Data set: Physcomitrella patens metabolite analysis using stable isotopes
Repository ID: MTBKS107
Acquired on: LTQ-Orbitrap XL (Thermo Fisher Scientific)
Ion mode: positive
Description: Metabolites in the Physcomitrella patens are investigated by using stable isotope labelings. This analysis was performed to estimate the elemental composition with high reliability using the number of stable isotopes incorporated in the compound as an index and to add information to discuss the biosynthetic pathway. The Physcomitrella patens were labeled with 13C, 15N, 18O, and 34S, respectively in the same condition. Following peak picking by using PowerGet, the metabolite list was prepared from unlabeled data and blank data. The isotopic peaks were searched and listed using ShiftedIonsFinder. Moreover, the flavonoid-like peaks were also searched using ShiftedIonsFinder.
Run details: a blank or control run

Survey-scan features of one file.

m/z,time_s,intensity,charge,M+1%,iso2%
554.317,2937,6.7e3,-,-,-
188.621,2937,6.3e3,-,-,-
188.637,2937,6.2e3,-,-,-
188.636,2937,6.1e3,-,-,-
188.641,2937,6.0e3,-,-,-
402.212,2937,5.7e3,-,-,-
188.642,2937,5.7e3,-,-,-
211.133,2937,5.7e3,-,-,-
688.426,2937,5.6e3,-,-,-
188.614,2937,5.5e3,-,-,-
346.285,2937,5.4e3,-,-,-
532.275,2937,5.4e3,-,-,-
702.516,2937,5.1e3,-,-,-
584.452,2939,5.7e3,-,-,-
539.146,2942,6.9e3,-,-,-
214.217,2944,6.8e3,-,-,-
316.212,2944,6.1e3,-,-,-
662.375,2944,5.5e3,-,-,-
400.342,2947,7.5e3,-,-,-
450.233,2947,7.1e3,-,-,-
674.411,2947,7.1e3,-,-,-
652.390,2947,7.0e3,-,-,-
398.239,2947,6.9e3,-,-,-
412.254,2947,6.1e3,-,-,-
557.172,2950,6.4e3,-,-,-
572.343,2950,6.2e3,-,-,-
470.348,2952,8.5e3,-,-,-
616.369,2952,7.8e3,-,-,-
692.422,2952,6.8e3,-,-,-
598.432,2952,6.4e3,-,-,-
344.243,2952,6.1e3,-,-,-
207.159,2952,5.8e3,-,-,-
590.426,2955,8.6e3,-,-,-
484.276,2955,6.6e3,-,-,-
676.390,2955,6.6e3,-,-,-
484.312,2955,5.7e3,-,-,-
273.168,2958,7.7e3,-,-,-
600.484,2958,6.3e3,-,-,-
732.489,2958,5.9e3,-,-,-
626.536,2958,5.0e3,-,-,-
494.260,2960,5.9e3,-,-,-
542.318,2960,4.8e3,-,-,-
427.342,2963,9.6e3,-,-,-
337.274,2966,1.3e4,-,-,-
188.128,2966,1.1e4,-,-,-
552.302,2966,9.5e3,-,-,-
614.426,2966,9.2e3,-,-,-
112.018,2966,8.7e3,-,-,-
618.349,2966,8.4e3,-,-,-
456.332,2966,8.1e3,-,-,-
546.437,2966,8.1e3,-,-,-
630.421,2966,7.7e3,-,-,-
506.260,2966,7.5e3,-,-,-
556.385,2966,7.4e3,-,-,-
382.244,2966,7.4e3,-,-,-
598.468,2966,7.4e3,-,-,-
464.322,2966,7.3e3,-,-,-
372.275,2966,7.3e3,-,-,-
428.301,2966,7.1e3,-,-,-
666.406,2966,7.1e3,-,-,-
662.411,2966,7.0e3,-,-,-
734.432,2966,6.9e3,-,-,-
139.075,2966,6.8e3,-,-,-
612.520,2966,6.6e3,-,-,-
612.483,2966,6.6e3,-,-,-
540.499,2966,6.4e3,-,-,-
594.385,2966,6.3e3,-,-,-
448.327,2966,6.3e3,-,-,-
384.347,2966,6.1e3,-,-,-
366.212,2966,5.9e3,-,-,-
325.201,2966,5.7e3,-,-,-
662.448,2966,5.5e3,-,-,-
690.442,2966,5.4e3,-,-,-
369.227,2966,5.2e3,-,-,-
618.421,2968,1.0e4,-,-,-
646.380,2968,8.0e3,-,-,-
498.291,2968,7.2e3,-,-,-
594.157,2968,7.2e3,-,-,-
330.228,2968,6.9e3,-,-,-
311.185,2968,6.8e3,-,-,-
358.295,2968,5.5e3,-,-,-
462.234,2971,6.2e3,-,-,-
470.260,2973,6.2e3,-,-,-
702.479,2976,7.0e3,-,-,-
584.489,2976,6.8e3,-,-,-
598.431,2976,6.4e3,-,-,-
688.427,2976,5.9e3,-,-,-
386.290,2976,5.5e3,-,-,-
578.390,2979,1.0e4,-,-,-
542.369,2979,7.0e3,-,-,-
500.306,2979,6.2e3,-,-,-
554.317,2979,5.7e3,-,-,-
638.375,2981,6.6e3,-,-,-
400.342,2981,6.5e3,-,-,-
394.208,2981,6.4e3,-,-,-
508.348,2981,6.2e3,-,-,-
428.249,2981,5.4e3,-,-,-
414.285,2981,5.3e3,-,-,-
197.117,2981,5.2e3,-,-,-
122.096,2981,5.0e3,-,-,-
678.406,2984,6.8e3,-,-,-
442.265,2984,5.1e3,-,-,-
198.351,2986,1.1e4,-,-,-
430.353,2986,9.2e3,-,-,-
582.349,2986,8.4e3,-,-,-
241.074,2986,7.8e3,-,-,-
442.389,2986,7.7e3,-,-,-
676.463,2986,5.6e3,-,-,-
614.499,2986,5.5e3,-,-,-
791.248,2986,5.2e3,-,-,-
556.333,2986,5.0e3,-,-,-
215.126,2989,1.2e4,-,-,-
526.483,2989,9.0e3,-,-,-
646.453,2989,8.4e3,-,-,-
714.516,2989,7.2e3,-,-,-
516.281,2989,6.2e3,-,-,-
660.395,2989,5.9e3,-,-,-
428.374,2992,7.3e3,-,-,-
383.316,2992,5.8e3,-,-,-
534.291,2997,9.5e3,-,-,-
472.275,2997,7.0e3,-,-,-
953.302,2997,6.5e3,-,-,-
512.395,2999,9.3e3,-,-,-
662.411,2999,8.5e3,-,-,-
575.106,2999,8.2e3,-,-,-
586.359,2999,7.4e3,-,-,-
542.478,2999,7.2e3,-,-,-
596.328,2999,6.6e3,-,-,-
685.187,2999,6.4e3,-,-,-
626.463,2999,5.9e3,-,-,-
584.327,2999,4.8e3,-,-,-
198.355,3002,1.1e4,-,-,-
646.416,3002,9.8e3,-,-,-
425.215,3002,9.1e3,-,-,-
560.452,3002,9.0e3,-,-,-
864.267,3002,8.7e3,-,-,-
570.473,3002,8.6e3,-,-,-
334.222,3002,8.3e3,-,-,-
702.515,3002,7.9e3,-,-,-
612.447,3002,7.8e3,-,-,-
618.349,3002,7.3e3,-,-,-
686.520,3002,7.2e3,-,-,-
704.458,3002,7.0e3,-,-,-
612.168,3002,6.7e3,-,-,-
558.328,3002,6.6e3,-,-,-
302.196,3002,6.6e3,-,-,-
662.374,3002,6.5e3,-,-,-
390.285,3002,6.1e3,-,-,-
690.442,3002,6.0e3,-,-,-
714.479,3002,5.9e3,-,-,-
490.374,3002,5.7e3,-,-,-
704.422,3002,5.4e3,-,-,-
692.422,3005,8.4e3,-,-,-
646.489,3005,8.3e3,-,-,-
670.562,3005,6.0e3,-,-,-
530.296,3007,9.4e3,-,-,-
171.102,3007,7.7e3,-,-,-
438.234,3007,7.2e3,-,-,-
448.327,3007,7.2e3,-,-,-
346.186,3007,6.7e3,-,-,-
498.291,3007,6.3e3,-,-,-
544.457,3007,6.1e3,-,-,-
1001.287,3007,5.9e3,-,-,-
624.359,3010,7.6e3,-,-,-
370.332,3010,7.4e3,-,-,-
426.358,3010,6.6e3,-,-,-
584.489,3010,6.2e3,-,-,-
546.291,3010,6.1e3,-,-,-
356.316,3012,9.4e3,-,-,-
554.317,3012,8.0e3,-,-,-
355.322,3012,7.0e3,-,-,-
358.222,3015,7.3e3,-,-,-
396.259,3015,6.0e3,-,-,-
556.384,3015,5.8e3,-,-,-
145.986,3018,7.3e3,-,-,-
594.157,3020,1.1e4,-,-,-
664.390,3020,1.1e4,-,-,-
638.374,3020,9.1e3,-,-,-
732.490,3020,9.0e3,-,-,-
442.353,3020,8.8e3,-,-,-
440.373,3020,8.4e3,-,-,-
618.458,3020,8.0e3,-,-,-
588.338,3020,7.8e3,-,-,-
362.254,3020,7.5e3,-,-,-
453.358,3020,7.4e3,-,-,-
604.333,3020,7.2e3,-,-,-
716.495,3020,7.2e3,-,-,-
594.385,3020,7.1e3,-,-,-
684.505,3020,6.2e3,-,-,-
188.642,3020,5.9e3,-,-,-
188.643,3020,5.7e3,-,-,-
590.426,3023,8.4e3,-,-,-
646.489,3023,6.9e3,-,-,-
198.347,3026,1.2e4,-,-,-
444.368,3026,9.8e3,-,-,-
432.223,3026,9.5e3,-,-,-
399.347,3026,8.7e3,-,-,-
538.286,3026,7.3e3,-,-,-
460.363,3026,7.2e3,-,-,-
376.269,3026,7.2e3,-,-,-
484.363,3026,6.9e3,-,-,-
394.208,3026,6.6e3,-,-,-
464.322,3026,6.5e3,-,-,-
372.274,3026,6.5e3,-,-,-
632.437,3028,8.8e3,-,-,-
650.375,3028,8.1e3,-,-,-
657.226,3028,7.4e3,-,-,-
572.489,3028,7.4e3,-,-,-
562.395,3028,7.3e3,-,-,-
688.463,3028,6.9e3,-,-,-
442.265,3028,6.5e3,-,-,-
462.234,3028,6.5e3,-,-,-
528.302,3031,9.2e3,-,-,-
669.173,3031,8.6e3,-,-,-
723.143,3031,6.9e3,-,-,-
640.561,3031,6.9e3,-,-,-
195.088,3031,6.7e3,-,-,-
744.526,3031,6.6e3,-,-,-
628.442,3039,9.1e3,-,-,-
481.425,3039,8.7e3,-,-,-
726.588,3039,8.3e3,-,-,-
632.364,3039,7.3e3,-,-,-
730.510,3039,7.2e3,-,-,-
718.510,3039,7.0e3,-,-,-
188.621,3039,6.9e3,-,-,-
188.615,3039,6.5e3,-,-,-
570.509,3039,6.3e3,-,-,-
534.364,3041,9.3e3,-,-,-
628.515,3041,7.4e3,-,-,-
139.075,3041,7.2e3,-,-,-
416.337,3041,6.3e3,-,-,-
396.223,3044,9.1e3,-,-,-
341.196,3044,7.5e3,-,-,-
889.233,3044,7.3e3,-,-,-
596.328,3044,7.2e3,-,-,-
112.018,3044,6.5e3,-,-,-
662.375,3044,6.2e3,-,-,-
690.442,3047,7.5e3,-,-,-
417.285,3047,6.8e3,-,-,-
592.369,3049,1.2e4,-,-,-
676.427,3049,8.4e3,-,-,-
228.196,3049,8.4e3,-,-,-
540.499,3049,7.7e3,-,-,-
528.353,3049,7.1e3,-,-,-
590.317,3049,6.0e3,-,-,-
283.154,3049,5.7e3,-,-,-
630.421,3052,7.8e3,-,-,-
526.322,3052,7.3e3,-,-,-
698.556,3052,7.2e3,-,-,-
488.270,3052,7.0e3,-,-,-
241.074,3055,1.3e4,-,-,-
512.395,3055,8.9e3,-,-,-
436.218,3055,6.1e3,-,-,-
390.285,3057,8.5e3,-,-,-
556.385,3057,8.0e3,-,-,-
516.280,3057,7.8e3,-,-,-
660.432,3057,7.4e3,-,-,-
183.102,3060,8.2e3,-,-,-
584.525,3060,7.8e3,-,-,-
540.426,3063,9.2e3,-,-,-
420.350,3063,9.0e3,-,-,-
744.525,3063,8.9e3,-,-,-
674.448,3063,8.8e3,-,-,-
546.436,3063,8.7e3,-,-,-
712.572,3063,7.8e3,-,-,-
456.281,3063,6.4e3,-,-,-
502.410,3065,1.3e4,-,-,-
558.400,3065,1.3e4,-,-,-
364.197,3065,1.2e4,-,-,-
546.400,3065,1.2e4,-,-,-
660.468,3065,1.2e4,-,-,-
480.317,3065,1.1e4,-,-,-
352.197,3065,1.0e4,-,-,-
416.301,3065,1.0e4,-,-,-
398.238,3065,9.9e3,-,-,-
612.483,3065,8.9e3,-,-,-
386.254,3065,8.9e3,-,-,-
584.416,3065,8.1e3,-,-,-
382.244,3065,7.4e3,-,-,-
358.222,3065,7.3e3,-,-,-
544.312,3065,6.7e3,-,-,-
618.348,3068,8.6e3,-,-,-
688.463,3068,8.2e3,-,-,-
482.405,3068,7.7e3,-,-,-
854.246,3068,7.6e3,-,-,-
630.385,3068,7.3e3,-,-,-
614.483,3071,1.1e4,-,-,-
472.291,3071,1.0e4,-,-,-
610.344,3071,8.6e3,-,-,-
440.249,3071,8.5e3,-,-,-
494.260,3073,8.6e3,-,-,-
566.317,3076,1.3e4,-,-,-
526.483,3076,8.7e3,-,-,-
596.364,3076,8.1e3,-,-,-
674.411,3076,8.0e3,-,-,-
621.433,3076,7.9e3,-,-,-
728.567,3076,7.7e3,-,-,-
582.348,3076,7.5e3,-,-,-
334.186,3079,9.5e3,-,-,-
602.353,3079,7.7e3,-,-,-
628.442,3081,1.2e4,-,-,-
636.359,3081,1.2e4,-,-,-
188.634,3081,9.8e3,-,-,-
617.482,3081,9.5e3,-,-,-
685.187,3081,8.9e3,-,-,-
596.525,3081,8.8e3,-,-,-
664.390,3081,8.1e3,-,-,-
626.499,3081,8.0e3,-,-,-
714.588,3081,6.6e3,-,-,-
604.369,3084,1.3e4,-,-,-
631.191,3084,1.3e4,-,-,-
514.374,3084,1.3e4,-,-,-
542.405,3084,1.3e4,-,-,-
616.442,3084,1.3e4,-,-,-
648.395,3084,1.2e4,-,-,-
700.499,3084,1.2e4,-,-,-
488.395,3084,1.2e4,-,-,-
496.275,3084,1.2e4,-,-,-
470.260,3084,1.2e4,-,-,-
526.410,3084,1.2e4,-,-,-
816.214,3084,1.1e4,-,-,-
450.233,3084,1.1e4,-,-,-
518.369,3084,1.0e4,-,-,-
674.484,3084,1.0e4,-,-,-
498.379,3084,1.0e4,-,-,-
574.322,3084,1.0e4,-,-,-
618.421,3084,9.8e3,-,-,-
496.509,3084,9.5e3,-,-,-
436.291,3084,9.3e3,-,-,-
472.275,3084,9.2e3,-,-,-
718.510,3084,8.6e3,-,-,-
188.621,3084,8.4e3,-,-,-
188.630,3084,8.3e3,-,-,-
155.107,3084,8.2e3,-,-,-
538.286,3084,7.9e3,-,-,-
688.536,3084,7.8e3,-,-,-
889.232,3084,7.8e3,-,-,-
481.425,3084,7.6e3,-,-,-
568.458,3084,7.4e3,-,-,-
345.191,3084,6.4e3,-,-,-
387.311,3086,1.4e4,-,-,-
590.354,3086,1.3e4,-,-,-
564.374,3086,1.2e4,-,-,-
632.400,3086,1.1e4,-,-,-
644.437,3086,9.8e3,-,-,-
606.385,3086,9.7e3,-,-,-
604.442,3086,9.0e3,-,-,-
396.223,3086,8.4e3,-,-,-
550.286,3086,8.0e3,-,-,-
646.380,3086,7.0e3,-,-,-
460.363,3086,6.8e3,-,-,-
712.609,3086,6.7e3,-,-,-
419.316,3086,6.4e3,-,-,-
649.124,3089,1.3e4,-,-,-
502.374,3089,1.3e4,-,-,-
550.359,3089,1.1e4,-,-,-
476.249,3089,1.0e4,-,-,-
648.611,3089,1.0e4,-,-,-
702.479,3089,8.0e3,-,-,-
416.337,3089,7.1e3,-,-,-
528.353,3089,6.9e3,-,-,-
542.317,3089,6.6e3,-,-,-
590.390,3092,1.1e4,-,-,-
658.452,3092,9.7e3,-,-,-
284.295,3092,9.6e3,-,-,-
366.212,3092,9.1e3,-,-,-
646.416,3092,8.5e3,-,-,-
712.572,3092,8.4e3,-,-,-
433.102,3092,8.3e3,-,-,-
446.348,3092,7.2e3,-,-,-
586.431,3094,1.4e4,-,-,-
474.343,3094,1.1e4,-,-,-
406.207,3094,9.1e3,-,-,-
730.510,3094,8.5e3,-,-,-
498.452,3097,1.2e4,-,-,-
458.275,3097,1.1e4,-,-,-
951.841,3097,1.1e4,-,-,-
482.260,3097,1.0e4,-,-,-
414.233,3097,9.7e3,-,-,-
616.369,3097,7.9e3,-,-,-
596.328,3097,7.7e3,-,-,-
582.348,3097,7.3e3,-,-,-
744.562,3100,1.2e4,-,-,-
454.389,3100,1.2e4,-,-,-
560.416,3100,1.1e4,-,-,-
498.291,3100,1.1e4,-,-,-
698.557,3100,9.5e3,-,-,-
646.489,3100,9.2e3,-,-,-
594.312,3100,9.1e3,-,-,-
464.322,3100,8.6e3,-,-,-
409.331,3100,8.1e3,-,-,-
271.154,3100,6.9e3,-,-,-
145.985,3100,6.8e3,-,-,-
670.489,3102,1.0e4,-,-,-
372.329,3105,1.3e4,-,-,-
169.086,3105,1.1e4,-,-,-
544.312,3105,7.9e3,-,-,-
188.642,3105,7.1e3,-,-,-
137.096,3105,6.4e3,-,-,-
467.446,3108,1.3e4,-,-,-
